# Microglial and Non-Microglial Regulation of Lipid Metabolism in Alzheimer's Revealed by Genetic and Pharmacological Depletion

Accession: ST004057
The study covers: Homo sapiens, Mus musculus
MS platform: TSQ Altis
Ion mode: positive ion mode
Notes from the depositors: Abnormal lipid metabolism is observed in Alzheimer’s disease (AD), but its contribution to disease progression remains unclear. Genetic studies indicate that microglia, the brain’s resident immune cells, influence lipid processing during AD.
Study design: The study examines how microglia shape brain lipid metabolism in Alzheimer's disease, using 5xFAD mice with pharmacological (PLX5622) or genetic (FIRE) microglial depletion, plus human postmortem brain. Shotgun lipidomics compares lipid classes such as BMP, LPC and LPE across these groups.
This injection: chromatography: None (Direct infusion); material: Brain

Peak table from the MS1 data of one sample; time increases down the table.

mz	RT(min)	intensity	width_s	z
500.3	0.02	4.6e5	38	-
552.9	0.04	4.7e5	4	-
630.7	0.06	4.1e5	8	-
558.9	0.07	6.6e5	8	-
674.0	0.07	6.1e5	3	-
510.6	0.07	5.8e5	6	-
511.4	0.07	4.3e5	4	-
553.6	0.09	4.4e5	4	-
556.9	0.11	4.6e5	5	-
600.5	0.12	6.1e5	9	-
596.7	0.13	5.3e5	4	-
629.7	0.13	4.8e5	4	-
667.1	0.13	4.6e5	16	-
889.8	0.13	4.4e5	7	-
622.9	0.13	4.0e5	19	-
764.1	0.14	8.1e5	3	-
509.9	0.14	5.9e5	5	-
855.8	0.14	4.9e5	5	-
665.1	0.14	4.6e5	9	-
715.7	0.14	4.2e5	7	-
752.8	0.15	7.5e5	5	-
589.6	0.15	4.8e5	5	-
779.2	0.15	4.7e5	4	-
597.5	0.15	4.6e5	12	-
830.9	0.15	4.6e5	4	-
531.9	0.15	4.3e5	5	-
513.9	0.15	3.9e5	18	-
599.5	0.15	3.9e5	4	-
661.1	0.16	7.4e5	5	1
633.0	0.16	6.8e5	11	-
747.1	0.16	5.6e5	7	-
699.8	0.16	4.8e5	4	-
702.9	0.16	4.4e5	4	-
516.0	0.16	4.3e5	5	-
828.1	0.16	4.1e5	7	-
589.0	0.17	6.5e5	6	-
618.5	0.17	5.4e5	5	-
550.8	0.17	5.4e5	14	-
872.9	0.18	5.4e5	5	-
708.9	0.18	5.0e5	3	-
904.0	0.18	4.5e5	9	-
851.1	0.18	4.5e5	4	-
603.7	0.18	4.3e5	8	-
540.9	0.18	3.9e5	12	-
595.2	0.18	8.7e5	24	-
526.2	0.18	5.0e5	50	-
714.9	0.18	4.3e5	13	-
897.5	0.18	4.2e5	21	-
987.4	0.18	4.0e5	15	-
892.8	0.18	4.0e5	5	-
925.6	0.18	3.9e5	8	-
667.4	0.19	4.0e5	6	-
917.1	0.19	3.9e5	5	-
620.4	0.20	4.9e5	8	-
953.6	0.20	4.8e5	4	-
517.6	0.20	4.2e5	4	-
886.9	0.20	4.0e5	3	1
847.1	0.20	3.9e5	9	-
839.8	0.21	6.4e5	6	-
822.2	0.21	5.1e5	9	-
824.0	0.21	4.3e5	4	-
579.0	0.21	4.2e5	12	-
580.6	0.21	3.9e5	11	-
674.8	0.21	3.9e5	12	-
876.5	0.22	5.2e5	4	-
555.6	0.22	5.0e5	3	-
826.5	0.22	4.9e5	24	-
982.5	0.22	4.6e5	21	-
601.6	0.22	4.3e5	6	-
585.5	0.22	4.0e5	12	-
777.2	0.23	5.8e5	7	-
574.9	0.23	5.6e5	6	-
599.2	0.23	5.2e5	10	-
578.5	0.23	4.0e5	7	-
880.7	0.23	5.3e5	14	-
645.0	0.23	5.2e5	9	-
957.4	0.23	3.9e5	13	-
679.7	0.24	8.3e5	10	-
596.3	0.24	5.7e5	31	-
685.3	0.24	5.0e5	15	-
777.0	0.24	4.6e5	7	-
879.6	0.24	4.4e5	42	-
913.9	0.24	4.2e5	16	-
634.3	0.25	5.6e5	6	-
830.9	0.25	5.5e5	4	-
832.1	0.25	5.4e5	12	-
509.3	0.25	5.4e5	15	-
616.1	0.25	4.2e5	13	-
636.0	0.26	9.9e5	2	-
755.8	0.26	6.1e5	9	-
834.3	0.26	5.9e5	4	-
848.2	0.26	5.9e5	5	-
750.8	0.26	5.0e5	3	-
639.0	0.26	5.0e5	5	-
725.9	0.26	4.9e5	7	-
648.8	0.26	4.6e5	27	-
641.5	0.26	4.3e5	8	-
911.5	0.26	4.2e5	47	-
514.9	0.26	4.0e5	4	-
981.3	0.26	3.9e5	12	-
601.0	0.27	4.2e5	20	-
544.0	0.27	4.2e5	22	-
533.8	0.27	4.1e5	3	-
730.3	0.28	6.4e5	12	-
707.2	0.28	4.5e5	7	-
590.6	0.28	4.1e5	5	-
544.5	0.28	4.1e5	6	-
764.2	0.28	9.4e5	3	-
631.3	0.28	5.6e5	8	-
686.9	0.28	4.7e5	6	-
895.5	0.28	4.5e5	13	-
563.6	0.28	4.5e5	7	-
635.6	0.28	4.0e5	8	-
643.9	0.28	3.9e5	38	-
909.2	0.29	5.9e5	9	1
624.7	0.29	5.0e5	17	-
554.0	0.29	4.3e5	12	-
560.3	0.29	3.9e5	19	-
929.0	0.29	3.9e5	7	-
541.1	0.30	5.6e5	9	-
512.6	0.30	5.2e5	7	-
750.1	0.30	5.1e5	5	-
540.0	0.30	4.4e5	9	-
857.9	0.30	4.2e5	4	-
746.9	0.31	7.0e5	9	-
828.3	0.31	6.2e5	5	-
748.7	0.31	5.4e5	15	-
878.7	0.31	5.4e5	3	-
636.5	0.31	5.3e5	8	-
864.4	0.31	4.9e5	6	1
877.7	0.31	4.8e5	10	-
706.5	0.31	4.7e5	5	-
548.7	0.31	4.6e5	7	-
981.7	0.31	4.1e5	18	-
897.8	0.31	4.0e5	12	-
623.8	0.31	3.9e5	19	-
507.3	0.31	3.9e5	6	-
591.2	0.32	5.0e5	24	-
852.2	0.32	4.9e5	6	-
714.3	0.32	4.6e5	35	-
629.1	0.32	4.5e5	23	-
658.7	0.32	4.3e5	5	-
846.8	0.32	4.0e5	3	-
992.9	0.32	4.0e5	10	-
710.4	0.33	1.1e6	4	1
723.2	0.33	7.9e5	3	-
730.1	0.33	6.0e5	3	-
839.6	0.33	5.1e5	7	-
945.0	0.33	4.9e5	4	-
924.8	0.33	4.2e5	7	-
673.2	0.33	4.1e5	6	-
704.5	0.33	5.8e5	38	-
631.7	0.33	5.5e5	8	-
561.4	0.33	5.4e5	3	-
583.5	0.33	5.0e5	7	-
605.5	0.33	4.7e5	7	-
618.8	0.33	4.6e5	18	-
920.5	0.33	4.4e5	40	-
745.1	0.33	4.3e5	7	-
582.7	0.33	4.3e5	4	-
874.5	0.33	4.2e5	17	-
927.9	0.33	4.1e5	6	-
517.5	0.34	5.0e5	6	-
603.4	0.34	4.9e5	9	-
621.4	0.34	4.7e5	10	-
600.4	0.34	4.7e5	14	-
538.7	0.34	4.4e5	6	-
704.0	0.34	4.0e5	4	-
922.5	0.34	3.9e5	16	-
629.5	0.35	4.9e5	12	-
568.0	0.35	4.8e5	16	-
662.8	0.35	4.7e5	4	-
864.7	0.35	3.9e5	4	-
762.7	0.36	7.4e5	2	-
701.7	0.36	7.2e5	6	-
760.0	0.36	5.4e5	6	-
978.5	0.36	5.1e5	7	1
698.2	0.36	5.0e5	11	-
598.4	0.36	4.2e5	12	-
885.5	0.36	3.9e5	3	-
827.7	0.36	3.9e5	4	-
756.8	0.37	7.1e5	4	-
638.9	0.37	5.2e5	5	-
758.2	0.37	5.0e5	6	-
597.3	0.37	4.8e5	10	-
851.9	0.37	4.2e5	7	-
908.2	0.37	4.1e5	12	-
868.5	0.37	4.1e5	9	-
894.4	0.37	4.0e5	16	-
786.1	0.38	6.8e5	3	-
804.0	0.38	6.0e5	5	-
852.6	0.38	4.6e5	12	-
876.2	0.38	3.9e5	7	-
572.4	0.38	4.9e5	4	-
702.5	0.38	4.9e5	286	-
592.0	0.38	4.8e5	27	-
822.2	0.38	4.7e5	7	-
834.0	0.38	4.6e5	6	-
589.6	0.38	4.2e5	5	-
825.6	0.38	4.0e5	13	-
531.9	0.38	3.9e5	13	-
953.7	0.39	5.0e5	18	1
551.2	0.39	4.9e5	15	-
958.0	0.39	4.5e5	24	-
671.4	0.39	4.4e5	35	-
645.5	0.39	4.0e5	10	-
893.6	0.39	3.9e5	10	-
944.8	0.40	5.8e5	14	-
661.0	0.40	5.3e5	13	-
750.2	0.41	5.7e5	7	-
597.0	0.41	5.5e5	22	-
731.0	0.41	5.2e5	6	-
689.6	0.41	4.5e5	26	-
647.2	0.41	4.4e5	23	-
888.8	0.41	3.9e5	6	-
724.1	0.42	8.3e5	11	-
631.0	0.42	6.0e5	11	-
704.9	0.42	5.3e5	3	-
572.1	0.42	5.0e5	4	-
884.6	0.42	4.8e5	284	-
730.0	0.42	4.4e5	16	-
860.8	0.42	4.2e5	16	-
918.7	0.42	4.2e5	17	-
535.2	0.42	4.1e5	6	-
708.1	0.42	4.0e5	7	-
509.9	0.42	3.9e5	3	-
696.4	0.43	1.8e6	3	-
752.8	0.43	7.7e5	3	-
810.2	0.43	6.5e5	3	-
961.9	0.43	4.8e5	14	-
970.6	0.43	4.6e5	13	-
994.6	0.43	4.3e5	13	1
761.9	0.43	5.6e5	8	-
636.8	0.43	5.3e5	4	-
663.4	0.43	4.5e5	11	-
733.2	0.43	4.4e5	25	-
685.2	0.43	4.1e5	22	-
763.5	0.44	1.0e6	10	-
779.4	0.44	7.4e5	38	-
772.5	0.44	6.8e5	20	-
639.4	0.44	5.3e5	11	-
666.4	0.44	5.0e5	10	-
915.1	0.44	4.6e5	8	-
552.5	0.44	4.5e5	8	-
613.8	0.44	4.3e5	6	-
567.1	0.44	4.2e5	6	-
960.6	0.44	4.1e5	14	-
884.1	0.44	4.1e5	10	-
673.6	0.44	4.0e5	9	-
633.0	0.45	6.6e5	32	-
899.8	0.45	6.4e5	3	-
898.3	0.45	5.1e5	7	1
573.7	0.45	4.5e5	4	-
626.3	0.45	4.3e5	11	-
891.4	0.45	4.1e5	15	-
744.1	0.45	4.1e5	10	-
687.4	0.45	4.0e5	16	-
958.7	0.45	3.9e5	19	-
928.4	0.46	6.3e5	9	-
698.8	0.46	6.2e5	7	-
777.9	0.46	5.2e5	4	-
539.3	0.46	5.0e5	34	-
555.8	0.46	4.8e5	17	-
828.4	0.46	4.7e5	6	-
592.5	0.46	4.4e5	12	-
664.5	0.46	3.9e5	14	-
926.2	0.46	3.9e5	5	-
752.5	0.47	1.6e6	4	-
751.5	0.47	8.4e5	9	-
573.2	0.47	8.2e5	9	-
966.6	0.47	6.0e5	29	1
870.6	0.47	5.1e5	29	-
955.6	0.47	4.8e5	7	-
996.5	0.47	4.0e5	21	-
936.4	0.47	4.0e5	22	1
964.4	0.47	4.0e5	273	-
650.3	0.48	7.5e5	5	-
605.3	0.48	5.4e5	5	-
653.4	0.48	4.8e5	6	-
659.6	0.48	4.3e5	12	-
715.4	0.48	4.2e5	18	-
601.6	0.48	4.1e5	6	-
734.7	0.49	5.5e5	5	-
649.4	0.49	4.2e5	13	-
973.6	0.49	4.1e5	20	1
597.7	0.49	4.0e5	4	-
588.6	0.49	4.0e5	3	-
545.3	0.49	7.1e5	27	-
561.4	0.49	5.4e5	7	-
558.7	0.49	5.2e5	2	-
624.8	0.49	4.7e5	4	-
934.5	0.49	4.5e5	14	1
882.5	0.49	4.4e5	15	-
560.4	0.49	4.2e5	8	-
675.7	0.49	4.1e5	5	-
559.9	0.49	4.1e5	7	-
868.9	0.49	4.0e5	4	-
834.3	0.50	5.8e5	4	-
658.4	0.50	5.2e5	17	-
575.7	0.50	5.0e5	9	-
599.6	0.50	4.4e5	4	-
889.6	0.50	4.2e5	15	-
914.6	0.51	5.0e5	25	-
706.6	0.51	5.0e5	23	-
625.5	0.51	4.6e5	10	-
830.1	0.51	4.5e5	14	-
868.1	0.51	3.9e5	11	-
633.6	0.52	5.4e5	10	-
598.6	0.52	4.9e5	4	-
863.5	0.52	4.7e5	27	-
937.6	0.52	4.6e5	282	-
605.0	0.52	4.5e5	13	-
997.3	0.52	4.3e5	5	-
616.4	0.52	4.2e5	12	-
900.8	0.52	4.1e5	11	-
703.9	0.52	4.1e5	8	-
668.0	0.52	4.0e5	11	-
754.0	0.53	8.3e5	4	-
606.3	0.53	7.5e5	35	-
654.3	0.53	6.0e5	17	-
656.4	0.53	5.9e5	20	-
655.2	0.53	5.3e5	31	-
760.9	0.53	4.9e5	5	-
668.3	0.53	4.8e5	22	-
662.7	0.53	4.3e5	7	-
601.9	0.53	4.2e5	6	-
903.7	0.53	4.0e5	4	-
676.5	0.53	4.0e5	22	-
527.0	0.53	3.9e5	32	-
772.6	0.54	8.0e5	6	-
597.4	0.54	4.8e5	11	-
844.0	0.54	4.6e5	7	1
668.8	0.54	4.5e5	8	-
858.7	0.54	4.4e5	20	-
686.2	0.54	4.4e5	20	-
707.8	0.54	4.3e5	11	-
914.1	0.54	4.2e5	16	-
673.9	0.54	4.2e5	4	-
525.6	0.54	4.1e5	7	-
675.2	0.54	4.0e5	18	-
991.7	0.54	3.9e5	19	-
599.9	0.54	3.9e5	6	-
804.9	0.54	6.6e5	8	-
731.5	0.54	5.9e5	24	-
918.6	0.54	4.9e5	6	1
587.1	0.54	4.3e5	20	-
904.6	0.54	4.3e5	25	-
579.1	0.54	4.1e5	7	-
811.6	0.55	7.8e5	3	-
723.8	0.55	6.1e5	4	1
951.3	0.55	4.8e5	280	-
827.0	0.55	4.2e5	3	-
748.9	0.55	4.1e5	11	-
658.9	0.55	4.1e5	7	-
553.5	0.55	4.1e5	14	-
623.3	0.55	4.0e5	9	-
912.9	0.55	4.0e5	12	-
639.3	0.56	7.3e5	18	-
564.4	0.56	5.4e5	7	-
641.5	0.56	5.4e5	8	-
832.8	0.56	4.9e5	5	-
708.5	0.57	6.6e5	11	-
787.0	0.57	5.9e5	5	-
922.5	0.57	5.8e5	13	1
822.9	0.57	5.7e5	6	-
640.0	0.57	4.6e5	5	-
997.6	0.57	4.2e5	15	-
825.4	0.57	4.1e5	9	-
532.8	0.57	4.1e5	5	-
855.1	0.58	4.3e5	14	-
889.8	0.58	4.0e5	9	-
926.2	0.58	3.9e5	6	-
892.7	0.59	5.0e5	10	-
611.0	0.59	4.8e5	33	-
690.9	0.59	4.4e5	27	-
582.1	0.59	4.3e5	26	-
715.8	0.59	4.2e5	9	-
886.5	0.59	4.1e5	17	-
512.2	0.59	7.1e5	32	-
749.3	0.59	6.6e5	26	-
820.9	0.59	5.4e5	11	-
538.8	0.59	5.2e5	10	-
852.4	0.59	5.2e5	33	-
510.3	0.59	5.1e5	7	-
626.9	0.59	4.4e5	14	-
747.3	0.60	8.4e5	11	1
772.4	0.60	6.5e5	5	-
550.6	0.60	5.9e5	10	-
734.1	0.60	5.4e5	5	-
528.4	0.60	5.1e5	4	-
951.7	0.60	5.1e5	9	-
570.5	0.60	4.7e5	12	-
867.2	0.60	4.4e5	11	-
866.6	0.60	4.3e5	17	-
601.6	0.60	4.0e5	26	-
594.9	0.61	7.8e5	3	-
662.5	0.61	5.6e5	268	-
651.6	0.61	5.6e5	5	-
644.5	0.61	5.2e5	12	-
912.3	0.61	4.8e5	24	-
